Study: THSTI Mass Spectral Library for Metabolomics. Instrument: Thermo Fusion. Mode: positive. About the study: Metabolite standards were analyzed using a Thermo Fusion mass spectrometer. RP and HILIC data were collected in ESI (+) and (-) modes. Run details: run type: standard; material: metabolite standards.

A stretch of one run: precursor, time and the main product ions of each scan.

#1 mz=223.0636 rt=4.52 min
strong (>30%): 73.0721 206.7761 209.0131 215.7994

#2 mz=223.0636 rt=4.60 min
strong (>30%): 116.0980 118.1572 129.1362 169.0468 194.7856 209.0133

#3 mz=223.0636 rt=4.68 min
strong (>30%): 132.0172 176.9140 209.0128 210.8577

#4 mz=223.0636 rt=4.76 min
strong (>30%): 98.0875 147.0311 209.0132 213.8939

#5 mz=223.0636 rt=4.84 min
strong (>30%): 81.9926 86.0039 148.8450 209.0136 211.2613

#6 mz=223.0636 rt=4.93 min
strong (>30%): 173.5192 209.0128
medium (5-30%): 56.0699 58.2209 60.1457 67.5094 98.8174 119.8188 143.4914 156.0851 211.4651 215.5841

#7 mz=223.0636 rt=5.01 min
strong (>30%): 77.9704 78.0927 108.9719 133.9297 191.8935

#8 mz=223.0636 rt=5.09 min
strong (>30%): 173.5243
medium (5-30%): 57.5019 61.7250 76.5588 98.1847 102.5903 130.6904 133.2564 133.6399 136.5814 164.4983 165.5845 208.7140 209.0129

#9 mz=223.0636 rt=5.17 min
strong (>30%): 119.1004 155.9521 181.1776 190.2407

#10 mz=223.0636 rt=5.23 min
strong (>30%): 71.9831 84.9603 98.0949 149.0241

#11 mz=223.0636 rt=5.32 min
strong (>30%): 84.9603 95.9960 149.9502 150.8244 177.9474 209.0127

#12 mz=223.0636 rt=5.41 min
strong (>30%): 173.5221
medium (5-30%): 52.6340 87.5665 174.6696 175.5889 217.8652

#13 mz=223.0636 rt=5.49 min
strong (>30%): 56.9678 209.0136
medium (5-30%): 79.0459 83.1183 149.0367 166.8301

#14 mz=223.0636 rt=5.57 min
strong (>30%): 53.0419 79.0727 153.0827 153.8242 171.1464 173.2045

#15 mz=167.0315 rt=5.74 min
strong (>30%): 84.9605 102.9711 120.9820
medium (5-30%): 54.9657 58.9045 60.0086 61.9698 66.0643 69.0743 107.0018 126.8340 138.9920

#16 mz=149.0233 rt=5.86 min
strong (>30%): 84.9605 102.9705 120.9811
medium (5-30%): 134.9969 138.9916
weak (<5%): 116.9869

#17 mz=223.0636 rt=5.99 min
strong (>30%): 84.9604 158.8509 175.1700 209.0120

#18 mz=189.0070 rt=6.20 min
strong (>30%): 162.0552
medium (5-30%): 84.9605
weak (<5%): 58.9952 61.9728 64.9869 70.9571 72.9449 112.9333 156.0005 177.1299

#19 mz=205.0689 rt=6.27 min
strong (>30%): 162.0551
medium (5-30%): 65.8895 143.9243 163.0595

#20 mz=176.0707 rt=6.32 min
strong (>30%): 84.9600 116.9722 162.0553 176.0710
medium (5-30%): 59.9674 63.0262 117.8483 117.9807 158.2039 161.0482 168.1810

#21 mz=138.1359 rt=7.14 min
strong (>30%): 81.0706 95.0864
medium (5-30%): 79.0550 88.9533 90.9484 93.0707 96.0897 109.1022 112.0749
weak (<5%): 77.0390

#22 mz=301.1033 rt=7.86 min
strong (>30%): 174.0915 291.1191
medium (5-30%): 159.0689 243.0991 255.0762 260.0787 261.1103 273.1082 276.0973 286.0811 292.1212 301.1035
weak (<5%): 213.8272 274.1116

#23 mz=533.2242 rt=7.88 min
strong (>30%): 301.1035
medium (5-30%): 273.1101 291.1194 302.1082 319.1140
weak (<5%): 174.0927 320.1198

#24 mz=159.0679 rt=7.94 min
strong (>30%): 84.9600
medium (5-30%): 102.9711 130.0663
weak (<5%): 113.9644 131.0738

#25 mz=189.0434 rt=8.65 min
strong (>30%): 84.9600
medium (5-30%): 60.0458 62.0621 72.8958 94.9944 183.1344

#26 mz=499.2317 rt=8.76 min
strong (>30%): 499.2318
weak (<5%): 53.0125 79.1041 90.9773 121.9553 158.9648 235.1775 237.8913 239.9084 430.2874

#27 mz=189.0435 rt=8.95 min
strong (>30%): 84.9600
medium (5-30%): 64.9161 68.0198 72.8927 95.1146 96.9154 102.9709

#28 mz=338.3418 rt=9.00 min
strong (>30%): 280.1335
medium (5-30%): 249.1175 264.1036 265.1098 279.1267

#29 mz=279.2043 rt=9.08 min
strong (>30%): 149.0235 219.0572
medium (5-30%): 80.9485 84.9605 158.9222 158.9292 176.9394 232.9291
weak (<5%): 88.8832 99.8854 140.1521 150.0272 186.9243 194.7755

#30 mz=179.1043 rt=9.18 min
strong (>30%): 118.9683 119.9761
medium (5-30%): 84.9791 88.9530 90.9482 115.8464 132.9592 155.2026

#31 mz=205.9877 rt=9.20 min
strong (>30%): 84.9600 114.9490 132.9597
medium (5-30%): 55.8969 83.9302 84.9578 88.0220 96.9383 113.9646 144.9593 144.9953 145.9674

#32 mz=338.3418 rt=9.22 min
strong (>30%): 279.0905 280.1330 297.1011
medium (5-30%): 261.0818 265.1113
weak (<5%): 80.9507 95.0862 160.8655 210.9171 249.1161 276.0312 293.1067

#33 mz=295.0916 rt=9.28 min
strong (>30%): 84.9603 174.9014 192.9126
medium (5-30%): 75.8738 79.1081 84.0920 107.1179 156.9275 158.8146 186.0500 189.9161 247.9135

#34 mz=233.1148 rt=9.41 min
strong (>30%): 174.0915
medium (5-30%): 84.9604 159.0693 180.7905
weak (<5%): 86.9474 90.0515 134.1362

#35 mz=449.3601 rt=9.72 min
strong (>30%): 315.0391 346.7937 385.7408 385.8094 385.8370 449.3614
medium (5-30%): 78.9001 90.9773 102.8902 191.1003 385.7724

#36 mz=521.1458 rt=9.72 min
strong (>30%): 192.9799
medium (5-30%): 72.9359 151.9227 210.9901 222.9004 226.9954 340.2385 377.1755 385.8541 421.4987 437.1947

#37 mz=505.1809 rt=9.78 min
strong (>30%): 437.1936
medium (5-30%): 90.9773 180.9035 438.2021 489.3058
weak (<5%): 77.0985 176.8939 220.9367 416.9240

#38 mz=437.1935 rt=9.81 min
strong (>30%): 437.1974
medium (5-30%): 303.1209
weak (<5%): 90.9774 169.0489 181.2284 212.1484 358.3958 385.0363 385.0656

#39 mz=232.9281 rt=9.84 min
strong (>30%): 84.9604 159.0692 174.0913
medium (5-30%): 55.0820 78.8845 124.0257 195.9302

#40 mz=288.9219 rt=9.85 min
strong (>30%): 90.9769
medium (5-30%): 173.5191 173.5286
weak (<5%): 93.5103 221.6321 232.6704

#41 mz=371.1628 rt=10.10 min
strong (>30%): 90.9773 114.8991 279.3422 285.0112

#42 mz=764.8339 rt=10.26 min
strong (>30%): 220.9344 288.9221
medium (5-30%): 90.9775 158.9653 305.3726 355.7303 657.2645
weak (<5%): 151.0235 279.9997 385.6559 385.7900 431.8668 546.3824 631.3610

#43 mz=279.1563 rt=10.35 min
strong (>30%): 149.0234 219.0572
medium (5-30%): 80.9486 84.9604 158.9278 176.9395 186.9237 201.0481 204.9349 232.9300
weak (<5%): 150.0276 214.9195

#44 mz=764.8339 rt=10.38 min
strong (>30%): 220.9351 288.9222
medium (5-30%): 90.9775 158.9649 226.9529 675.2772
weak (<5%): 70.9251 235.0745 367.1057 385.6565 400.8416 508.3455 603.2062

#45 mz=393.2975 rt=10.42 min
strong (>30%): 322.2559 385.7331 385.7863
medium (5-30%): 97.1320 113.9268 153.0913 177.9310 255.7875 385.7035

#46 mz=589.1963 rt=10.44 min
strong (>30%): 589.1976
medium (5-30%): 90.9775 220.9359
weak (<5%): 51.9954 64.8852 124.9903 127.9763 256.8146 262.1964 310.2043 379.3828 469.1664 472.3613

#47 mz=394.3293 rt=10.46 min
strong (>30%): 57.9474 96.9291 268.1196 287.8305 343.2679 382.9182

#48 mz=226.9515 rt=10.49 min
strong (>30%): 90.9769

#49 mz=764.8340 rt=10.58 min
strong (>30%): 220.9346 288.9223
medium (5-30%): 90.9775
weak (<5%): 53.0280 143.0095 158.9648 226.9530 450.9862 713.5714

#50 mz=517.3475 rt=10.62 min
strong (>30%): 449.3607
medium (5-30%): 90.9775 309.2049 450.3666
weak (<5%): 101.8770 168.9883 244.0347 320.0246 385.3787 416.8157 432.1999

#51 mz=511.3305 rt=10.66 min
strong (>30%): 185.0123 203.0228 343.1795
medium (5-30%): 90.9769 217.0386 221.0334 325.1690 344.1826 357.1943 361.1898
weak (<5%): 167.0021 220.9350

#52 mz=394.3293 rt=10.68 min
strong (>30%): 124.1501 198.7755 246.8510 256.9115 294.2154 371.2154 385.8545

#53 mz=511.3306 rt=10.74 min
strong (>30%): 185.0123 203.0228 221.0333 343.1794
medium (5-30%): 90.9770 217.0382 325.1689 344.1829 357.1946 361.1902

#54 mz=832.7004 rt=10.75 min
strong (>30%): 288.9222 360.3240 406.3296
medium (5-30%): 90.9775 220.9366 361.3304
weak (<5%): 407.3363 449.3634

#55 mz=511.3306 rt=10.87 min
strong (>30%): 185.0121 203.0229 221.0336 343.1794
medium (5-30%): 90.9774 220.9362 325.1715 344.1836 361.1924
weak (<5%): 68.9809 86.0495 111.9560 119.8681

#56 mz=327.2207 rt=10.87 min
strong (>30%): 313.2053
medium (5-30%): 295.1969 327.2220
weak (<5%): 72.0722 74.0883 165.0327 168.2188 288.9805 314.2105

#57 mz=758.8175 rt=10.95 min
strong (>30%): 90.9773 220.9344 288.9226 350.8929
medium (5-30%): 106.0292 148.9112 158.9658 418.8828 608.2614

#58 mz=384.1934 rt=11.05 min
strong (>30%): 59.9368 62.9837 90.9774 95.0864 99.0319 135.1187 149.1333 192.0636 229.2704 269.9272 331.9079 356.3026 375.1836

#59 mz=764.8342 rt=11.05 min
strong (>30%): 220.9346 288.9221
medium (5-30%): 90.9774 158.9650
weak (<5%): 60.0110 122.9885 128.1605 419.3065 452.7282 483.3059 614.4349 626.8857

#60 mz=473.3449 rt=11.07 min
strong (>30%): 473.3452
weak (<5%): 90.9772 102.0497 181.0436 181.9731 253.9719 305.1597 308.8873 343.1351 350.0980 364.6784

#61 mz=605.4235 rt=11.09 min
strong (>30%): 605.4241
weak (<5%): 90.9774 151.1131 182.8764 231.1755 347.1133 588.9152

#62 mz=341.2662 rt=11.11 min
strong (>30%): 341.2664
medium (5-30%): 80.9485 88.0765 90.9774 102.0920
weak (<5%): 100.8608 104.1055 147.8381 160.0868 258.9505 311.0209

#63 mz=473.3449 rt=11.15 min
strong (>30%): 473.3454
weak (<5%): 56.9159 90.9774 243.2985 343.1342 385.3612

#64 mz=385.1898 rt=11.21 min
strong (>30%): 217.0384 235.0493
medium (5-30%): 85.0906 185.0134 199.0297 203.0240 231.0546 251.1130
weak (<5%): 93.0708 149.1347 205.1330

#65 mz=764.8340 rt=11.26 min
strong (>30%): 220.9348 288.9222
medium (5-30%): 90.9774 158.9654 350.8949 354.8681
weak (<5%): 56.9773 153.8509 288.2527 333.1707 446.5272 516.7455 595.2220 696.8521

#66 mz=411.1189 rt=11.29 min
strong (>30%): 343.1312
medium (5-30%): 90.9772 344.1383
weak (<5%): 50.9865 98.9824 145.9581 249.9526 329.6512 329.7864

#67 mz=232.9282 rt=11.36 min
strong (>30%): 84.9600 174.0914
medium (5-30%): 54.9685 109.0613 115.9463 159.0685 217.8693 230.1899

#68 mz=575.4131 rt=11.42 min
strong (>30%): 575.4139
weak (<5%): 52.0514 60.9138 63.9344 63.9361 69.0911 90.9774 95.9118 156.9236 201.1422 220.8388 267.9579 385.6520 385.6858

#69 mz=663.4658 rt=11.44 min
strong (>30%): 663.4659
medium (5-30%): 90.9774
weak (<5%): 101.9624 158.9652 220.9356 252.8650 288.9245 341.1693 350.8951 638.5896

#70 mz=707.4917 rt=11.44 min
strong (>30%): 707.4918
medium (5-30%): 90.9774 220.9361 288.9233
weak (<5%): 56.9802 80.8932 153.9745 262.7677 350.8947 380.0136 417.8308 467.5388 481.4620

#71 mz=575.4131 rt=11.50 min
strong (>30%): 575.4140
weak (<5%): 63.9344 68.9013 74.0538 90.9774 204.0383 269.7537

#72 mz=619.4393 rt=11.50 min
strong (>30%): 619.4402
weak (<5%): 66.8891 82.8939 90.9773 183.8172 220.9359 501.4378 505.0198 556.2794 603.2551

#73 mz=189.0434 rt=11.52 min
strong (>30%): 84.9600
medium (5-30%): 67.8990 74.8986 92.9504 102.1366 102.9710 168.7963
weak (<5%): 126.1126

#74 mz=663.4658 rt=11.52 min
strong (>30%): 663.4661
weak (<5%): 81.0625 90.9771 139.9976 158.9657 281.0788 511.5520 565.7280 581.8819

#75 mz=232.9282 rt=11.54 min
strong (>30%): 84.9604 174.0913
medium (5-30%): 64.9072 101.9395 142.0231 194.9716 220.1956 224.1225

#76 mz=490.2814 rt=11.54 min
strong (>30%): 52.9763 65.0138 90.9772 136.9506 144.1163 168.9302 175.1795 229.9519 295.9471 360.3275

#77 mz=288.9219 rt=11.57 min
strong (>30%): 90.9769
medium (5-30%): 173.5164 173.5259

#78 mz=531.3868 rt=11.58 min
strong (>30%): 531.3876
weak (<5%): 59.0425 181.0309 271.9302 285.0491 323.1309 422.4417 520.9412

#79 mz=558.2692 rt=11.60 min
strong (>30%): 90.9770
medium (5-30%): 113.8665 167.8322 188.1707 220.9361 317.3536 508.0280

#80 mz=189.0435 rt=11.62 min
strong (>30%): 84.9604
medium (5-30%): 92.9501
weak (<5%): 61.0309 80.1005 91.9043 125.8885 152.9707 179.9144

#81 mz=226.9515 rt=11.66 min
strong (>30%): 90.9775
medium (5-30%): 81.0441 134.0972

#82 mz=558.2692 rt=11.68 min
strong (>30%): 90.9774
medium (5-30%): 63.9323 75.9527 101.0180 128.8538 308.9302 409.7351 509.5903

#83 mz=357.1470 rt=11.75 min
strong (>30%): 90.9769 357.1466
medium (5-30%): 83.9942 126.9080

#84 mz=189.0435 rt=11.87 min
strong (>30%): 84.9605
medium (5-30%): 51.9711 71.0971 99.8865 102.9713 116.9899

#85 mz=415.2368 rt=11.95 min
strong (>30%): 313.2054 387.1520
medium (5-30%): 80.9485 295.1941 327.2230 331.2187 357.1491 369.1449 405.1638
weak (<5%): 77.0414 90.9772 112.9923 291.7551 385.7600

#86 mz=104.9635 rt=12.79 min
strong (>30%): 91.0576
medium (5-30%): 81.0008 90.9483 93.0372 95.0167 96.9960
weak (<5%): 63.9453 64.0500

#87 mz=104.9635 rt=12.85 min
strong (>30%): 91.0576
medium (5-30%): 81.0008 90.9483 93.0374 95.0167 95.0498 96.9959 97.9925

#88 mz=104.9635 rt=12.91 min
strong (>30%): 91.0582
medium (5-30%): 81.0010 90.9485 93.0373 95.0167 96.9957
weak (<5%): 75.9808

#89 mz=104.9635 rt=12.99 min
strong (>30%): 91.0582
medium (5-30%): 81.0009 90.9485 93.0374 95.0168 95.0499 96.9960

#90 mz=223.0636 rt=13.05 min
strong (>30%): 53.8968 66.0344 202.2324 209.0131

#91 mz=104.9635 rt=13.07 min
strong (>30%): 91.0576
medium (5-30%): 81.0010 90.9483 95.0168 96.9960
weak (<5%): 93.0372
